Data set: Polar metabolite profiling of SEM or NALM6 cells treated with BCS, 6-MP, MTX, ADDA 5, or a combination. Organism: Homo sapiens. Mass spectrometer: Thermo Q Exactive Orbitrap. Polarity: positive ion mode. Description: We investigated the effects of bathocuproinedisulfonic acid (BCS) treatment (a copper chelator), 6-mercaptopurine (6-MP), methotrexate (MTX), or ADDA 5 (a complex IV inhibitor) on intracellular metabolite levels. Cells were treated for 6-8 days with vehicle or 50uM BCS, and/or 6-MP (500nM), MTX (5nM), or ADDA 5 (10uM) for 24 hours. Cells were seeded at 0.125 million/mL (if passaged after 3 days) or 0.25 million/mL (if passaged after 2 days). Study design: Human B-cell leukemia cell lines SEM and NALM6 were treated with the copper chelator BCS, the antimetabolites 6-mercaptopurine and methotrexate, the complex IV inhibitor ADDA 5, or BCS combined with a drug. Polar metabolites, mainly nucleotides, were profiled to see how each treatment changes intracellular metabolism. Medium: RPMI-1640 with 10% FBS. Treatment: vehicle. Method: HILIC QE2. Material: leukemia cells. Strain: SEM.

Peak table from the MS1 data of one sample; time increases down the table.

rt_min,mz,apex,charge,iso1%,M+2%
2.84,208.155,1.7e5,-,-,-
2.84,745.556,1.5e5,-,-,-
2.84,96.044,1.4e5,-,-,-
2.86,225.087,3.1e5,-,-,-
2.86,433.331,1.3e5,-,-,-
2.89,355.005,2.7e5,-,-,-
2.89,87.399,2.0e5,-,-,-
2.89,265.070,1.9e5,-,-,-
2.89,332.331,1.8e5,-,-,-
2.89,770.601,1.8e5,-,-,-
2.89,213.059,1.8e5,-,-,-
2.89,310.110,1.7e5,-,-,-
2.89,180.066,1.6e5,-,-,-
2.89,190.061,1.5e5,-,-,-
2.91,177.077,3.2e5,-,-,-
2.91,121.063,3.2e5,-,-,-
2.91,111.075,2.3e5,-,-,-
2.91,124.098,2.1e5,-,-,-
2.91,222.135,1.7e5,-,-,-
2.91,173.082,1.6e5,-,-,-
2.91,211.119,1.6e5,-,-,-
2.91,268.129,1.5e5,-,-,-
2.91,235.130,1.5e5,-,-,-
2.91,171.076,1.4e5,-,-,-
2.91,128.071,1.3e5,-,-,-
2.94,98.074,2.4e5,-,-,-
2.94,162.090,2.3e5,-,-,-
2.94,178.159,1.9e5,-,-,-
2.94,172.141,1.7e5,-,-,-
2.94,144.065,9.5e4,-,-,-
2.96,716.557,1.1e5,-,-,-
2.99,201.087,1.1e6,-,-,-
2.99,278.113,2.5e5,-,-,-
2.99,220.072,2.4e5,-,-,-
2.99,157.035,1.9e5,-,-,-
3.01,156.085,9.4e5,-,-,-
3.01,355.063,4.4e5,-,-,-
3.01,129.075,3.9e5,-,-,-
3.01,278.074,2.2e5,-,-,-
3.01,118.050,1.7e5,-,-,-
3.01,248.077,1.6e5,-,-,-
3.01,338.341,1.5e5,-,-,-
3.01,206.066,1.4e5,-,-,-
3.04,243.097,1.0e6,-,-,-
3.04,304.299,9.7e5,1,22,-
3.04,200.055,5.1e5,-,-,-
3.04,341.043,3.4e5,-,-,-
3.04,80.021,2.4e5,-,-,-
3.04,124.040,1.9e5,-,-,-
3.04,227.103,1.9e5,-,-,-
3.04,289.055,1.9e5,-,-,-
3.04,240.080,1.7e5,-,-,-
3.04,358.367,1.6e5,-,-,-
3.04,399.250,1.6e5,-,-,-
3.04,234.077,1.5e5,-,-,-
3.06,124.091,8.7e5,-,-,-
3.06,120.048,2.5e5,-,-,-
3.06,79.023,2.3e5,-,-,-
3.06,269.076,2.0e5,-,-,-
3.06,196.060,1.7e5,-,-,-
3.06,194.045,1.6e5,-,-,-
3.06,168.096,1.5e5,-,-,-
3.06,203.104,1.4e5,-,-,-
3.09,396.085,9.3e5,1,18,-
3.09,271.092,4.9e5,-,-,-
3.09,114.055,2.9e5,-,-,-
3.09,363.025,2.2e5,-,-,-
3.09,88.022,1.8e5,-,-,-
3.09,135.080,1.8e5,-,-,-
3.09,253.082,1.7e5,-,-,-
3.09,307.038,1.7e5,-,-,-
3.09,323.033,1.7e5,-,-,-
3.09,210.099,1.4e5,-,-,-
3.11,86.073,2.8e5,-,-,-
3.11,127.106,2.7e5,-,-,-
3.11,108.068,1.6e5,-,-,-
3.11,154.117,1.5e5,-,-,-
3.11,109.063,1.5e5,-,-,-
3.11,179.112,1.5e5,-,-,-
3.11,102.091,1.3e5,-,-,-
3.11,166.117,1.2e5,-,-,-
3.11,181.991,1.2e5,-,-,-
3.11,141.113,1.1e5,-,-,-
3.14,170.117,4.1e5,-,-,-
3.14,180.113,2.1e5,-,-,-
3.14,246.170,1.7e5,-,-,-
3.14,97.040,1.6e5,-,-,-
3.16,141.066,5.2e5,-,-,-
3.16,142.123,2.0e5,-,-,-
3.16,151.061,1.1e5,-,-,-
3.19,133.079,2.2e5,-,-,-
3.19,86.073,1.5e5,-,-,-
3.21,132.065,2.7e5,-,-,-
3.21,335.084,2.5e5,-,-,-
3.21,216.087,1.9e5,-,-,-
3.21,181.072,1.7e5,-,-,-
3.21,112.039,1.6e5,-,-,-
3.21,128.071,1.3e5,-,-,-
3.21,123.100,1.3e5,-,-,-
3.21,524.097,1.1e5,-,-,-
3.21,241.119,1.0e5,-,-,-
3.24,123.040,1.4e5,-,-,-
3.31,232.081,5.4e5,-,-,-
3.31,445.108,3.7e5,-,-,-
3.31,498.879,2.5e5,-,-,-
3.31,547.059,2.5e5,-,-,-
3.31,297.108,1.9e5,-,-,-
3.31,484.901,1.9e5,-,-,-
3.31,84.508,1.8e5,-,-,-
3.31,172.060,1.5e5,-,-,-
3.31,257.113,1.5e5,-,-,-
3.31,185.082,1.5e5,-,-,-
3.31,241.082,1.1e5,-,-,-
3.33,289.091,8.6e5,-,-,-
3.33,340.113,7.5e5,-,-,-
3.33,156.065,5.2e5,-,-,-
3.33,126.055,5.2e5,-,-,-
3.33,373.123,4.6e5,-,-,-
3.33,311.073,4.5e5,-,-,-
3.33,279.058,4.3e5,-,-,-
3.33,253.104,3.6e5,-,-,-
3.33,157.170,2.9e5,-,-,-
3.33,316.066,2.8e5,-,-,-
3.33,303.071,2.6e5,-,-,-
3.33,380.167,2.6e5,-,-,-
3.33,194.092,2.4e5,-,-,-
3.33,159.076,2.3e5,-,-,-
3.33,196.108,2.3e5,-,-,-
3.33,721.505,2.2e5,-,-,-
3.33,213.160,2.2e5,-,-,-
3.33,239.103,1.8e5,-,-,-
3.33,140.071,1.8e5,-,-,-
3.33,337.102,1.8e5,-,-,-
3.33,680.478,1.6e5,-,-,-
3.33,267.097,1.6e5,-,-,-
3.33,226.118,1.5e5,-,-,-
3.33,188.128,1.4e5,-,-,-
3.33,151.061,1.4e5,-,-,-
3.33,284.124,1.4e5,-,-,-
3.33,187.071,1.4e5,-,-,-
3.33,198.076,1.3e5,-,-,-
3.33,744.588,1.3e5,-,-,-
3.33,472.915,1.2e5,-,-,-
3.33,312.114,1.2e5,-,-,-
3.33,664.456,1.1e5,-,-,-
3.33,139.123,1.1e5,-,-,-
3.36,167.101,5.8e5,-,-,-
3.36,266.113,1.9e5,-,-,-
3.36,168.096,1.4e5,-,-,-
3.36,255.097,1.4e5,-,-,-
3.36,203.104,1.2e5,-,-,-
3.38,139.087,7.4e5,-,-,-
3.38,329.097,4.1e5,-,-,-
3.38,327.118,2.8e5,-,-,-
3.38,912.846,2.5e5,-,-,-
3.38,185.103,1.9e5,-,-,-
3.38,748.615,1.4e5,-,-,-
3.38,244.081,1.2e5,-,-,-
3.41,277.199,1.3e5,-,-,-
3.41,147.067,9.8e4,-,-,-
3.43,99.079,1.2e6,-,-,-
3.43,166.117,9.9e4,-,-,-
3.46,207.074,6.1e5,-,-,-
3.46,142.050,5.0e5,-,-,-
3.46,468.903,1.9e5,-,-,-
3.46,169.061,1.3e5,-,-,-
3.46,128.107,1.3e5,-,-,-
3.46,382.070,1.1e5,-,-,-
3.48,482.905,1.0e6,1,19,-
3.48,288.071,9.1e5,-,-,-
3.48,479.945,8.9e5,1,26,-
3.48,301.102,8.9e5,-,-,-
3.48,910.848,5.6e5,1,32,-
3.48,120.068,4.3e5,-,-,-
3.48,186.089,3.4e5,-,-,-
3.48,905.892,3.1e5,-,-,-
3.48,474.009,2.8e5,-,-,-
3.48,100.039,2.7e5,-,-,-
3.48,311.087,2.0e5,-,-,-
3.48,134.060,1.9e5,-,-,-
3.48,211.088,1.5e5,-,-,-
3.48,753.560,1.3e5,-,-,-
3.50,289.065,1.5e5,-,-,-
3.50,442.912,1.3e5,-,-,-
3.50,459.993,1.3e5,-,-,-
3.50,101.107,1.1e5,-,-,-
3.53,466.907,1.2e6,-,-,-
3.53,306.081,9.1e5,1,12,-
3.53,451.936,9.1e5,-,-,-
3.53,139.050,6.7e5,-,-,-
3.53,152.071,6.4e5,-,-,-
3.53,193.078,3.1e5,-,-,-
3.53,548.010,2.8e5,-,-,-
3.53,222.097,2.5e5,-,-,-
3.53,260.076,1.7e5,-,-,-
3.53,161.096,1.3e5,-,-,-
3.53,184.060,1.2e5,-,-,-
3.55,121.040,6.1e5,-,-,-
3.55,875.917,4.2e5,-,-,-
3.55,143.101,2.1e5,-,-,-
